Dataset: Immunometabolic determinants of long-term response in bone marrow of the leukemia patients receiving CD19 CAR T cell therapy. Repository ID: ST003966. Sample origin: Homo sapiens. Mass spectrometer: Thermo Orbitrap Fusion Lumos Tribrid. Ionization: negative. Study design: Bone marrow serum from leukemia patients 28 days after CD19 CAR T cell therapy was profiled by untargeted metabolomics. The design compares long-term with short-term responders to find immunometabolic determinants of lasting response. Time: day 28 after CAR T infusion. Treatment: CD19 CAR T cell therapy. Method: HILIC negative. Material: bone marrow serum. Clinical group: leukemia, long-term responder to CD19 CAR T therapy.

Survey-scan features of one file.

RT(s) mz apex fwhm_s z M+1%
432 115.0259 1.1e5 6 - -
432 276.9428 1.1e5 5 - -
432 72.0201 9.5e4 7 - -
432 145.0506 7.7e4 11 - -
432 116.0716 1.4e6 2 - -
432 293.0491 1.2e6 9 1 9
432 285.9998 1.7e5 10 - -
432 311.1688 1.5e5 8 - -
432 226.0333 1.5e5 6 - -
432 294.5689 1.5e5 3 - -
432 324.0937 1.4e5 7 - -
432 147.0662 1.3e5 9 - -
432 325.1844 1.2e5 9 - -
432 114.0196 1.2e5 9 - -
433 152.9958 9.7e4 4 - -
433 326.1458 1.2e6 4 1 12
433 228.0853 2.9e5 5 - -
433 245.9837 1.8e5 5 - -
433 300.0573 1.1e5 8 - -
433 267.0721 9.9e4 6 - -
433 257.9838 8.7e4 7 - -
433 432.9539 7.9e4 5 - -
433 357.6810 7.7e4 4 - -
433 167.9520 7.4e4 7 - -
433 191.0198 7.1e4 11 - -
434 294.1126 3.2e5 4 2 30
434 268.0674 2.8e5 5 1 8
434 255.0722 2.7e5 9 1 10
434 155.0018 2.3e5 6 - -
434 348.0156 2.2e5 6 1 16
434 215.0421 2.1e5 8 - -
434 217.0363 2.1e5 7 - -
434 170.0071 1.7e5 5 - -
434 360.1231 1.3e5 6 1 21
434 401.0758 1.2e5 6 - -
434 403.0004 9.8e4 5 - -
434 253.0565 9.1e4 7 - -
434 299.0984 8.0e4 6 - -
434 128.0717 7.2e4 5 - -
435 376.2001 7.9e5 3 2 39
435 293.1759 4.7e5 10 1 19
435 88.0040 3.4e5 6 - -
435 72.9930 2.6e5 10 - -
435 99.0087 1.7e5 6 - -
435 367.1054 1.6e5 5 - -
435 142.0509 1.5e5 4 - -
435 94.9806 1.5e5 21 - -
435 320.9971 1.5e5 15 - -
435 236.1055 1.4e5 10 - -
435 183.0159 1.2e5 5 - -
435 510.2312 1.1e5 3 2 59
435 282.1111 1.1e5 4 - -
435 242.1762 9.2e4 9 - -
435 154.0622 9.0e4 5 - -
435 129.0193 8.5e4 17 - -
435 211.0586 7.9e4 10 - -
435 128.0353 7.9e4 15 - -
435 383.0654 7.5e4 7 - -
435 466.2318 7.0e4 2 2 46
435 125.0244 5.2e5 9 - -
435 103.0037 4.8e5 4 - -
435 455.1563 3.4e5 4 1 28
435 353.1025 1.8e5 4 1 17
435 279.1238 1.6e5 2 - -
435 477.1383 1.3e5 3 - -
435 99.0452 1.1e5 7 - -
435 283.0673 9.0e4 4 - -
435 293.0814 7.7e4 4 - -
436 87.0087 1.4e6 9 - -
436 85.0295 1.3e6 14 1 4
436 359.1198 1.1e6 6 - -
436 149.0455 9.3e5 15 1 6
436 95.0138 6.6e5 14 1 8
436 115.0400 2.6e5 48 - -
436 303.1791 2.3e5 4 - -
436 97.0294 1.5e5 5 - -
436 107.0350 1.4e5 7 - -
436 125.1189 1.3e5 4 - -
436 314.0917 1.1e5 3 - -
436 345.0157 7.8e4 5 - -
436 410.9876 7.0e4 4 - -
436 123.1157 9.4e5 5 - -
436 306.2011 4.9e5 2 - -
436 83.0138 2.7e5 14 - -
436 181.0789 1.8e5 3 - -
436 187.0975 1.3e5 8 - -
436 171.0663 9.8e4 2 - -
436 134.0281 8.3e4 3 - -
437 271.2331 9.2e5 2 - -
437 180.0666 7.9e5 4 - -
437 448.0583 7.4e4 2 - -
437 198.0747 1.4e6 3 1 9
437 127.0011 1.1e6 2 - -
437 534.1379 9.2e5 3 1 17
437 262.0696 4.4e5 4 - -
437 616.1414 3.7e5 2 - -
437 362.0811 2.7e5 2 - -
437 280.0777 2.4e5 3 - -
437 205.1187 2.3e5 2 - -
437 444.0840 2.2e5 2 - -
